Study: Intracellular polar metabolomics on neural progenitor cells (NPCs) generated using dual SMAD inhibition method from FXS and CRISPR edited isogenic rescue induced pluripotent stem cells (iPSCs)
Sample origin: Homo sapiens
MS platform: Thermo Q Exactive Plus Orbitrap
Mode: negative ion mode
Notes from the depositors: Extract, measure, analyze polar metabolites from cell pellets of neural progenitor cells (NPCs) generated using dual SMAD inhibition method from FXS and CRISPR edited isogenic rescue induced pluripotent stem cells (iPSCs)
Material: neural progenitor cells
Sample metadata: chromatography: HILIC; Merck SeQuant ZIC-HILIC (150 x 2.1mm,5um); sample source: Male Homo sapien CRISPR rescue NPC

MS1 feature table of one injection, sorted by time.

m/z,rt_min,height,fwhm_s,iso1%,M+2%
187.062,8.61,3.0e5,8,-,-
146.054,8.61,3.0e5,16,-,-
243.099,8.61,1.7e5,4,-,-
475.099,8.61,1.7e5,8,35,-
255.100,8.61,1.5e5,9,-,-
182.046,8.61,1.3e5,17,-,-
191.056,8.61,1.2e5,8,-,-
108.055,8.61,9.8e4,8,-,-
266.116,8.61,9.0e4,4,-,-
174.031,8.63,6.7e5,11,-,-
128.037,8.63,5.5e5,8,-,-
71.012,8.63,5.1e5,6,-,-
397.989,8.63,2.3e5,8,-,-
337.051,8.64,8.3e4,8,-,-
337.063,8.64,8.2e4,8,-,-
174.047,8.66,7.6e5,10,-,-
147.042,8.66,7.2e5,11,-,-
315.081,8.66,6.5e5,8,15,-
78.966,8.66,3.7e5,61,-,-
315.069,8.66,3.1e5,8,21,19
202.003,8.66,2.0e5,13,-,-
135.055,8.66,1.8e5,21,-,-
331.046,8.66,1.4e5,8,-,-
97.181,8.66,1.3e5,10,-,-
171.102,8.66,1.0e5,7,-,-
468.129,8.66,1.5e5,12,19,-
168.027,8.68,7.7e5,13,-,-
186.025,8.68,4.6e5,13,-,-
174.113,8.68,3.1e5,11,-,-
96.984,8.68,2.7e5,98,-,-
187.024,8.68,2.4e5,30,-,-
174.024,8.68,1.9e5,13,-,-
267.072,8.68,1.1e5,14,-,-
153.029,8.68,8.8e4,6,-,-
175.037,8.70,6.0e5,11,-,-
149.045,8.70,2.3e5,6,-,-
95.060,8.70,9.6e4,21,-,-
329.112,8.73,3.2e5,8,24,-
116.070,8.73,1.8e5,51,-,-
133.996,8.73,9.8e4,38,-,-
